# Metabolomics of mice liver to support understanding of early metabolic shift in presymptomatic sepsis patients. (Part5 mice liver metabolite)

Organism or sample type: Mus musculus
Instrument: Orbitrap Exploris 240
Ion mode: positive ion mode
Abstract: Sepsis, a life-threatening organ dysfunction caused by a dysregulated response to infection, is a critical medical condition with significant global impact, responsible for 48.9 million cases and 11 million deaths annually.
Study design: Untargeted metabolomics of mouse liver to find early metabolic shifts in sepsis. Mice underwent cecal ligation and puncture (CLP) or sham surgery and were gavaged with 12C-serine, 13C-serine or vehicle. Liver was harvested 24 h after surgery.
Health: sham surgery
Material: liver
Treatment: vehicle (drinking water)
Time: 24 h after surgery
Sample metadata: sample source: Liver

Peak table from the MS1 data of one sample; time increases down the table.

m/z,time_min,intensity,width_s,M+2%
709.983,7.24,1.5e6,3,-
709.697,7.24,1.3e6,3,-
199.094,7.24,1.3e6,3,-
710.126,7.24,1.2e6,3,-
177.112,7.24,1.1e6,3,-
155.047,7.24,1.1e6,3,-
103.039,7.24,1.1e6,3,-
827.644,7.24,8.0e5,3,-
710.270,7.24,7.7e5,3,-
812.314,7.24,6.3e5,3,-
649.111,7.24,6.2e5,3,-
719.987,7.24,6.1e5,3,-
741.697,7.24,5.8e5,4,-
839.649,7.24,5.4e5,3,-
812.171,7.24,5.3e5,3,-
719.844,7.24,5.2e5,3,-
709.553,7.24,5.1e5,3,-
720.273,7.24,5.0e5,2,-
720.131,7.24,4.7e5,3,-
167.107,7.24,4.3e5,12,-
648.985,7.24,4.2e5,3,-
741.984,7.24,4.2e5,3,-
710.414,7.24,3.9e5,3,-
812.604,7.24,3.4e5,3,-
101.060,7.24,3.3e5,5,-
830.649,7.25,1.6e6,4,-
830.148,7.25,1.5e6,3,-
356.254,7.25,1.4e6,3,-
711.985,7.25,1.3e6,3,-
711.842,7.25,1.3e6,3,-
332.197,7.25,1.1e6,5,-
712.129,7.25,1.0e6,3,-
711.699,7.25,8.7e5,3,-
638.877,7.25,7.9e5,3,-
842.320,7.25,6.2e5,3,-
649.236,7.25,6.1e5,4,-
712.274,7.25,5.6e5,5,-
741.840,7.25,5.5e5,3,-
842.153,7.25,5.5e5,3,-
686.392,7.25,5.3e5,6,-
722.132,7.25,4.4e5,3,-
741.552,7.25,4.2e5,3,-
649.361,7.25,4.1e5,3,-
710.524,7.25,3.9e5,5,-
689.996,7.25,3.9e5,3,-
842.485,7.25,3.6e5,3,-
840.317,7.25,3.2e5,3,-
712.417,7.25,3.1e5,3,-
613.429,7.26,1.1e6,3,-
689.594,7.26,7.1e5,4,-
861.741,7.26,6.9e5,4,-
861.490,7.26,6.5e5,5,-
689.795,7.26,4.7e5,3,-
689.193,7.26,4.6e5,3,-
392.255,7.26,4.2e5,8,-
73.065,7.26,2.2e5,6,-
88.022,7.27,9.9e5,3,-
179.107,7.27,8.7e5,3,-
151.112,7.27,6.9e5,3,-
133.101,7.27,4.1e5,3,-
163.060,7.27,3.6e5,3,-
181.071,7.27,3.5e5,3,-
674.986,7.27,3.2e5,3,-
93.070,7.27,3.1e5,3,-
231.207,7.28,1.9e6,3,-
211.094,7.28,1.7e6,3,-
651.872,7.28,1.5e6,3,-
225.043,7.28,7.9e5,3,-
684.943,7.28,7.8e5,3,-
203.128,7.28,6.8e5,3,-
171.102,7.28,5.5e5,3,-
684.800,7.28,5.5e5,3,-
798.934,7.28,5.2e5,3,-
202.144,7.28,4.5e5,3,-
183.102,7.28,3.5e5,4,-
862.452,7.28,2.7e5,3,-
185.117,7.28,2.3e5,8,-
123.117,7.29,3.3e5,4,-
171.138,7.30,2.6e5,40,-
227.125,7.31,1.9e6,3,-
172.133,7.31,1.6e6,3,-
781.125,7.31,8.2e5,3,-
191.972,7.31,3.8e5,35,-
155.107,7.33,8.2e5,4,-
358.270,7.33,8.1e5,3,-
783.950,7.34,6.9e5,5,-
783.700,7.36,1.5e6,3,-
783.633,7.36,1.2e6,3,-
739.157,7.36,7.7e5,3,-
783.430,7.37,1.3e6,5,-
839.318,7.37,1.0e6,4,-
839.388,7.37,7.7e5,5,-
760.919,7.37,4.1e5,7,-
903.881,7.38,1.2e6,3,-
782.166,7.38,9.1e5,5,-
810.145,7.38,7.2e5,6,-
885.195,7.39,1.7e6,5,-
183.138,7.39,9.9e5,3,-
920.218,7.39,9.4e5,3,-
805.063,7.40,1.7e6,3,-
774.549,7.40,1.7e6,3,-
774.924,7.40,1.6e6,3,-
788.806,7.40,1.5e6,3,-
688.710,7.40,1.3e6,3,-
885.342,7.40,1.2e6,3,-
688.822,7.40,1.2e6,3,-
782.423,7.40,7.9e5,3,-
866.904,7.40,7.0e5,3,-
919.784,7.42,7.6e5,3,-
774.421,7.42,7.3e5,3,-
767.030,7.44,6.8e5,8,-
798.386,7.46,1.8e6,4,-
826.684,7.46,1.2e6,5,-
857.188,7.46,1.1e6,3,-
771.770,7.46,7.4e5,5,-
857.231,7.47,1.7e6,4,-
771.539,7.47,1.6e6,5,-
890.195,7.47,1.5e6,4,-
826.719,7.47,1.3e6,4,-
746.780,7.47,1.2e6,4,-
747.494,7.47,1.1e6,5,-
309.227,7.47,1.0e6,5,-
798.074,7.47,9.6e5,5,-
926.482,7.48,1.2e6,4,-
734.605,7.48,1.1e6,4,-
826.793,7.49,1.4e6,4,-
773.507,7.49,1.3e6,5,-
723.348,7.49,1.2e6,4,-
203.086,7.49,7.4e5,15,-
222.068,7.55,1.2e6,3,-
212.165,7.55,1.2e6,3,-
751.960,7.55,4.2e5,5,-
158.027,7.56,8.2e5,3,-
214.180,7.58,1.7e6,3,-
268.188,7.58,9.3e5,3,-
743.624,7.59,1.7e6,3,-
743.425,7.59,1.6e6,3,-
619.855,7.59,1.5e6,3,-
619.688,7.59,1.3e6,3,-
743.825,7.59,1.1e6,3,-
744.226,7.59,3.2e5,3,-
203.128,7.62,1.1e6,3,-
238.179,7.62,4.5e5,5,-
185.117,7.62,3.4e5,5,-
505.317,7.64,8.1e5,3,-
205.143,7.65,1.2e6,3,-
381.254,7.65,1.1e6,3,-
223.133,7.66,8.4e5,3,-
169.122,7.66,2.7e5,6,-
163.977,7.66,2.7e5,7,-
236.907,7.66,2.6e5,7,-
257.222,7.67,1.3e6,3,-
337.116,7.67,8.3e5,3,-
384.296,7.67,7.5e5,4,-
367.269,7.67,6.0e5,3,-
315.134,7.67,5.9e5,3,-
163.075,7.68,8.2e5,5,-
856.487,7.68,6.2e5,3,-
201.149,7.68,3.4e5,3,-
259.238,7.71,1.5e6,3,-
217.122,7.72,8.4e5,3,-
273.110,7.72,5.6e5,3,-
378.212,7.73,1.3e6,3,-
299.062,7.73,1.2e6,3,-
495.224,7.73,1.1e6,3,-
179.062,7.73,4.8e5,4,-
298.178,7.75,1.4e6,3,-
242.212,7.75,8.4e5,3,-
95.085,7.75,6.7e5,5,-
199.180,7.75,4.4e5,6,-
135.080,7.76,1.7e6,3,-
243.195,7.76,1.3e6,3,-
107.049,7.76,1.0e6,3,-
177.055,7.76,9.5e5,3,-
227.212,7.76,7.2e5,3,-
97.101,7.76,3.3e5,3,-
109.101,7.77,9.7e5,4,-
852.135,7.77,3.7e5,7,-
792.844,7.78,5.5e5,3,-
241.178,7.78,5.2e5,3,-
792.439,7.78,4.0e5,3,-
217.143,7.78,2.8e5,3,-
239.164,7.78,2.4e5,5,-
660.702,7.79,9.8e5,3,-
155.107,7.79,6.3e5,21,-
792.640,7.79,6.3e5,3,-
346.222,7.80,6.8e5,3,-
191.164,7.80,4.9e5,3,-
219.138,7.80,4.1e5,5,-
90.977,7.80,4.1e5,75,-
225.061,7.83,1.9e6,3,-
448.218,7.83,1.8e6,3,-
183.138,7.83,2.7e5,10,-
267.195,7.83,1.9e5,3,-
354.285,7.83,1.8e5,3,-
170.154,7.84,6.9e5,3,-
237.157,7.84,6.4e5,3,-
308.170,7.84,5.6e5,3,-
241.141,7.84,4.7e5,3,-
215.164,7.84,4.1e5,7,-
